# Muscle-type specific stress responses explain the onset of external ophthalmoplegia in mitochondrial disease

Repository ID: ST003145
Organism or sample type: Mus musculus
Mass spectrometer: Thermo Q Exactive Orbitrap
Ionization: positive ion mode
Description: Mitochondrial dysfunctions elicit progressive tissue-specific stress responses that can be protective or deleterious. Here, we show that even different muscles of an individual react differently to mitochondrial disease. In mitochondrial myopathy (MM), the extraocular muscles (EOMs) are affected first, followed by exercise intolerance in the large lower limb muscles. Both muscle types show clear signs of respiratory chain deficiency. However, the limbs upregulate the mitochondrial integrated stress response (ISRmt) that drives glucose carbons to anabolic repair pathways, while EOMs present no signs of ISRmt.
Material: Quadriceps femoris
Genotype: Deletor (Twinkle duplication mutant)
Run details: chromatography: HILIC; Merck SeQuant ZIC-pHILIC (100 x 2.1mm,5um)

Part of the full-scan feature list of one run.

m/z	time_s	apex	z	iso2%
137.046	421	1.2e8	-	-
150.058	421	7.7e7	-	-
152.054	421	3.2e6	-	-
119.090	423	5.9e6	-	-
291.070	424	2.4e7	1	1
313.052	424	3.1e6	1	-
269.088	425	7.5e7	1	1
307.044	425	5.4e7	1	7
151.062	425	6.2e6	1	6
537.169	425	3.5e6	1	7
575.125	425	3.1e6	1	9
137.046	426	1.8e8	1	-
150.059	426	1.2e8	1	4
248.149	426	6.7e7	1	1
133.032	426	5.3e7	1	4
138.049	426	9.3e6	1	-
329.026	426	3.9e6	1	8
104.053	428	6.8e6	1	-
78.956	431	3.3e6	-	-
212.095	433	1.8e7	-	-
164.092	433	1.8e7	1	1
104.071	433	2.9e6	-	-
78.956	436	4.7e6	-	-
83.060	436	4.6e6	-	-
227.114	436	3.1e6	1	-
61.040	444	8.1e6	-	-
228.098	446	8.2e6	1	1
157.061	446	5.3e6	1	-
188.071	447	1.7e7	1	-
205.097	449	2.6e7	1	1
138.055	450	7.1e7	1	1
139.050	450	1.5e7	1	1
83.060	452	4.1e6	-	-
74.097	452	2.8e6	-	-
204.123	454	1.2e7	1	-
94.930	454	1.1e7	-	-
61.040	454	7.6e6	-	-
160.902	456	2.0e7	1	14
171.113	456	4.6e6	1	-
58.065	456	4.3e6	-	-
201.052	456	4.0e6	1	-
224.113	456	3.5e6	1	-
78.956	458	5.6e6	-	-
96.928	458	2.9e6	-	-
74.097	459	3.9e6	-	-
116.107	463	6.2e7	1	-
58.065	463	6.4e6	1	-
104.071	467	1.1e7	-	-
94.930	468	2.1e7	-	-
244.093	471	1.4e7	1	-
282.049	471	8.9e6	1	7
112.051	471	4.3e6	1	-
104.071	473	2.5e7	1	-
160.902	473	1.2e7	-	-
72.081	479	1.5e7	-	-
118.086	484	1.0e8	1	-
72.081	484	2.4e7	1	-
119.090	486	5.7e6	1	-
72.081	487	2.7e7	-	-
250.051	487	5.2e6	1	-
130.086	491	2.1e7	-	-
273.048	491	1.2e7	1	6
74.097	495	4.0e6	-	-
94.930	496	6.1e7	-	-
83.060	496	5.2e6	-	-
61.040	496	3.3e6	-	-
94.930	500	4.5e7	-	-
170.093	501	3.1e7	1	1
74.097	502	3.4e6	1	-
160.097	503	1.8e7	1	1
70.065	503	1.4e7	-	-
282.120	505	3.0e6	1	-
94.930	506	5.4e7	-	-
96.928	506	8.6e6	-	-
83.060	506	3.8e6	-	-
117.074	507	2.2e7	1	-
116.067	507	3.4e6	-	-
116.071	509	4.4e8	1	-
70.065	510	3.2e7	1	-
117.074	510	2.5e7	1	1
116.066	512	3.5e6	-	-
176.875	513	1.8e8	1	20
180.872	513	3.0e6	-	-
267.137	514	5.2e6	1	6
229.155	519	1.6e8	1	1
316.786	519	7.0e6	-	-
96.928	519	5.6e6	-	-
314.788	520	1.9e7	-	-
370.754	520	3.9e6	1	46
138.920	520	2.9e6	-	-
182.081	526	2.1e7	1	-
295.949	526	3.3e6	1	20
161.092	526	3.3e6	-	-
165.055	526	3.0e6	1	-
638.701	526	2.9e6	1	-
94.930	528	6.1e7	-	-
90.091	528	4.2e6	-	-
83.060	528	4.1e6	-	-
162.106	529	7.6e6	-	-
538.745	529	3.1e6	-	-
376.788	530	1.1e7	-	-
476.744	530	6.6e6	-	-
338.832	530	4.3e6	-	-
278.830	530	4.1e6	-	-
161.130	530	3.7e6	-	-
438.788	530	3.0e6	-	-
162.112	531	1.3e9	1	1
232.842	531	1.7e7	-	-
276.832	531	1.4e7	-	-
234.840	531	5.4e6	-	-
414.744	531	5.1e6	-	-
378.786	531	4.4e6	-	-
478.742	531	3.0e6	-	-
160.139	532	1.2e7	-	-
58.065	532	1.1e7	1	-
163.110	532	4.4e6	-	-
160.078	532	3.2e6	-	-
59.073	532	3.2e6	-	-
162.105	534	1.0e7	-	-
162.168	534	2.9e6	-	-
160.133	535	1.5e9	1	-
146.118	535	6.2e7	1	-
162.101	535	3.3e6	-	-
60.081	535	2.9e6	-	-
161.130	536	5.3e6	-	-
160.127	537	9.4e6	-	-
112.896	537	8.1e6	-	-
114.893	541	4.2e6	-	-
279.145	541	3.1e6	-	-
350.764	541	2.9e6	-	-
357.213	543	2.9e7	1	2
175.108	543	8.5e6	1	-
250.808	543	5.8e6	-	-
74.096	544	3.6e6	-	-
262.129	545	8.6e6	1	-
252.805	545	3.3e6	-	-
114.893	546	6.7e6	-	-
168.862	546	5.8e6	-	-
94.930	548	2.9e7	-	-
242.795	548	4.7e6	-	-
186.828	548	3.9e6	-	-
244.792	548	3.7e6	-	-
188.826	548	3.2e6	-	-
262.758	548	3.1e6	-	-
112.896	549	2.2e7	-	-
385.129	549	2.9e6	1	-
94.930	553	5.0e7	-	-
118.086	553	8.4e6	-	-
250.051	553	5.1e6	1	-
248.113	556	5.3e6	1	-
232.842	557	1.2e7	-	-
276.832	557	9.1e6	-	-
376.788	557	6.9e6	-	-
316.786	557	4.1e6	-	-
476.744	557	3.7e6	-	-
234.840	557	3.4e6	-	-
121.068	559	2.3e8	1	-
121.570	559	2.3e7	-	-
96.928	559	1.6e7	-	-
83.060	559	7.3e6	-	-
197.140	559	6.0e6	-	-
104.071	559	5.8e6	-	-
79.990	559	5.4e6	-	-
138.920	559	5.3e6	-	-
141.582	559	3.6e6	-	-
82.053	559	3.4e6	-	-
61.040	559	3.2e6	-	-
168.113	560	5.4e6	-	-
516.954	560	5.0e6	1	27
241.146	560	4.6e6	-	-
454.954	560	3.9e6	-	-
354.997	562	1.4e7	1	24
241.143	562	1.2e7	-	-
416.998	562	8.3e6	-	-
318.045	562	6.3e6	-	-
695.075	562	2.8e6	-	-
519.208	565	1.6e7	1	9
241.130	566	1.7e9	1	1
279.086	566	1.2e8	1	8
285.120	566	7.3e7	1	1
317.041	566	5.7e7	-	-
170.093	566	2.6e7	1	-
242.127	566	2.2e7	-	-
481.252	566	1.6e7	1	6
557.164	566	1.4e7	1	14
595.120	566	1.4e7	1	20
319.040	566	8.0e6	1	-
323.075	566	4.8e6	-	-
96.068	566	3.8e6	-	-
224.103	566	3.5e6	-	-
212.103	567	4.6e7	1	-
241.027	569	2.8e6	2	-
276.192	572	3.0e7	1	-
234.963	573	3.2e6	-	-
276.832	574	7.9e6	-	-
102.055	575	5.5e6	1	-
195.977	575	3.6e6	1	16
94.930	578	3.3e7	-	-
233.933	578	4.4e6	-	-
120.066	579	5.2e7	-	-
74.060	579	6.4e6	-	-
376.788	579	5.2e6	-	-
176.875	580	1.7e8	1	22
212.095	580	1.7e7	-	-
232.842	580	1.1e7	-	-
314.788	580	1.1e7	1	35
250.051	580	8.5e6	1	7
256.093	580	6.1e6	1	-
234.840	580	3.3e6	-	-
171.113	580	3.2e6	1	-
180.872	580	2.9e6	-	-
96.928	581	5.2e6	-	-
94.930	586	3.1e7	-	-
339.846	586	4.6e6	-	-
126.022	587	8.4e7	-	-
296.066	587	6.0e7	1	6
257.900	587	1.3e7	-	-
201.934	588	5.2e7	1	13
364.904	588	1.1e7	1	25
326.948	588	5.6e6	-	-
489.919	589	3.3e6	-	-
258.110	591	5.1e8	1	1
163.978	591	7.1e7	1	5
451.963	591	8.3e6	1	24
576.978	591	3.6e6	1	33
90.055	592	2.8e6	-	-
143.049	593	1.9e7	-	-
414.007	593	1.7e7	1	18
132.066	593	3.8e6	-	-
539.022	594	1.4e7	1	23
167.049	594	9.3e6	-	-
132.077	595	2.1e9	-	-
126.022	595	5.6e8	1	5
251.037	595	1.1e8	1	9
376.051	595	2.9e7	1	15
133.074	595	2.4e7	-	-
501.066	595	2.0e7	1	18
626.081	595	1.0e7	1	21
518.093	595	7.6e6	1	20
108.011	595	6.4e6	-	-
393.078	595	5.4e6	-	-
664.036	595	4.7e6	1	25
127.021	598	4.9e6	-	-
348.071	598	3.5e6	-	-
632.136	599	4.2e6	-	-
545.077	599	2.9e6	-	-
507.121	600	1.6e7	1	13
132.070	600	1.1e7	-	-
215.070	600	6.1e6	-	-
420.062	600	3.6e6	-	-
132.117	601	1.1e7	-	-
257.091	601	5.5e6	-	-
134.077	601	3.0e6	-	-
132.081	602	3.4e7	-	-
132.071	602	3.1e7	-	-
513.176	602	1.2e7	1	-
132.068	602	9.8e6	-	-
638.190	602	3.7e6	-	-
72.056	602	3.3e6	-	-
132.038	603	9.8e6	-	-
87.079	603	3.2e6	-	-
551.131	603	2.8e6	-	-
90.055	605	7.0e7	1	-
132.077	606	5.0e9	1	-
263.146	606	3.3e8	1	1
133.080	606	2.2e8	1	1
133.074	606	5.2e7	-	-
519.231	606	2.0e7	1	-
264.143	606	5.5e6	-	-
650.300	606	4.9e6	-	-
644.245	606	4.7e6	1	-
388.161	606	2.8e6	-	-
525.286	608	1.5e7	1	-
132.069	608	1.1e7	-	-
133.074	609	5.3e7	-	-
132.082	609	4.1e7	-	-
132.073	609	3.6e7	-	-
132.084	609	1.8e7	-	-
114.066	609	1.7e7	-	-
132.091	609	5.3e6	-	-
432.172	609	4.7e6	-	-
557.186	609	4.0e6	-	-
132.118	610	1.2e7	-	-
132.034	610	8.2e6	-	-
426.117	610	4.9e6	-	-
301.102	610	3.3e6	-	-
170.033	611	5.3e7	1	9
132.086	611	6.5e6	-	-
439.161	613	3.8e6	-	-
207.989	613	3.7e6	-	-
201.934	613	3.5e6	-	-
147.077	615	1.9e8	1	1
222.988	615	6.5e6	-	-
346.047	616	1.9e7	1	13
185.033	616	1.7e7	1	9
130.050	617	1.0e8	1	-
308.091	617	8.7e7	1	6
384.003	617	2.8e6	-	-
133.061	618	1.3e7	1	-
106.086	618	8.8e6	-	-
84.044	618	5.6e6	-	-
158.154	620	1.9e7	-	-
94.930	620	5.3e6	-	-
118.086	620	4.3e6	1	-
88.112	620	4.0e6	-	-
176.876	620	3.3e6	-	-
257.125	621	4.4e6	1	-
148.061	622	9.3e6	-	-
146.093	623	5.3e6	-	-
303.026	623	2.8e6	-	-
106.086	624	2.8e7	1	-
184.074	627	1.3e8	1	1
265.070	627	4.4e7	1	7
410.180	627	3.2e6	1	-
148.061	628	4.8e7	1	1
114.061	628	6.6e6	-	-
198.088	629	1.2e7	1	-
227.114	630	1.2e9	1	-
271.104	630	4.2e7	1	1
453.221	630	3.6e7	1	4
156.077	630	2.5e7	1	-
228.111	630	1.8e7	-	-
110.071	630	5.0e6	1	-
491.177	630	4.3e6	1	14
210.088	631	3.2e7	1	-
181.109	631	1.0e7	1	-
209.104	631	5.3e6	1	-
164.082	631	3.7e6	1	-
216.064	631	3.7e6	-	-
90.055	632	3.1e7	-	-
110.071	632	5.9e6	-	-
104.071	634	1.3e7	1	-
158.154	636	2.9e7	1	-
106.050	637	2.4e7	1	-
245.114	637	4.2e6	1	-
83.060	638	3.9e6	-	-
76.039	639	1.7e7	-	-
170.093	641	1.5e7	1	-
134.045	642	1.3e7	1	-
76.039	643	5.4e7	1	-
159.077	643	7.7e6	-	-
104.071	643	4.2e6	-	-
212.095	644	3.9e7	1	5
241.130	644	5.6e6	1	-
489.115	645	2.7e7	1	4
214.059	645	2.8e6	-	-
218.114	646	1.7e7	1	-
132.077	649	3.5e8	1	-
133.080	649	1.5e7	-	-
126.022	649	6.9e6	-	-
133.074	649	3.9e6	-	-
176.103	650	1.6e8	1	1
159.077	650	5.7e7	1	1
83.060	650	2.9e6	-	-
231.098	651	4.2e6	1	-
325.044	654	7.1e6	1	-
168.044	654	3.4e6	1	3
83.060	654	3.0e6	-	-
118.061	657	6.8e6	1	-
74.097	657	4.8e6	-	-
360.150	658	1.2e7	1	3
399.145	659	4.7e6	1	4
156.077	660	1.7e7	1	-
74.097	662	6.3e6	-	-
104.071	662	4.7e6	-	-
97.029	669	3.9e6	-	-
349.055	671	2.9e8	1	2
697.102	671	3.6e7	1	6
137.046	672	1.3e8	1	-
138.049	672	7.0e6	1	-
579.074	673	3.0e6	1	6
74.097	674	3.8e6	-	-
132.077	675	1.2e8	1	-
142.027	675	3.3e6	-	-
156.077	679	1.8e7	1	-
74.097	679	7.4e6	-	-
114.066	679	5.5e6	-	-
118.086	679	5.0e6	-	-
104.071	679	5.0e6	1	-
83.060	679	4.0e6	-	-
90.055	679	3.4e6	-	-
324.060	680	2.9e6	1	-
123.055	690	2.9e6	1	-
74.096	698	6.0e6	-	-
156.077	711	8.4e6	-	-
114.066	711	3.0e6	-	-
74.097	713	7.4e6	-	-
364.065	716	1.5e7	1	2
156.077	716	1.2e7	-	-
205.119	716	3.5e6	1	1
74.096	722	8.7e6	-	-
132.077	722	8.0e6	-	-
242.642	722	4.3e6	2	-
114.066	722	3.8e6	-	-
156.077	726	1.2e7	-	-
305.098	726	7.0e6	1	2
74.096	728	7.6e6	-	-
74.097	732	6.7e6	-	-
156.077	736	1.1e7	-	-
176.165	747	7.6e6	1	-
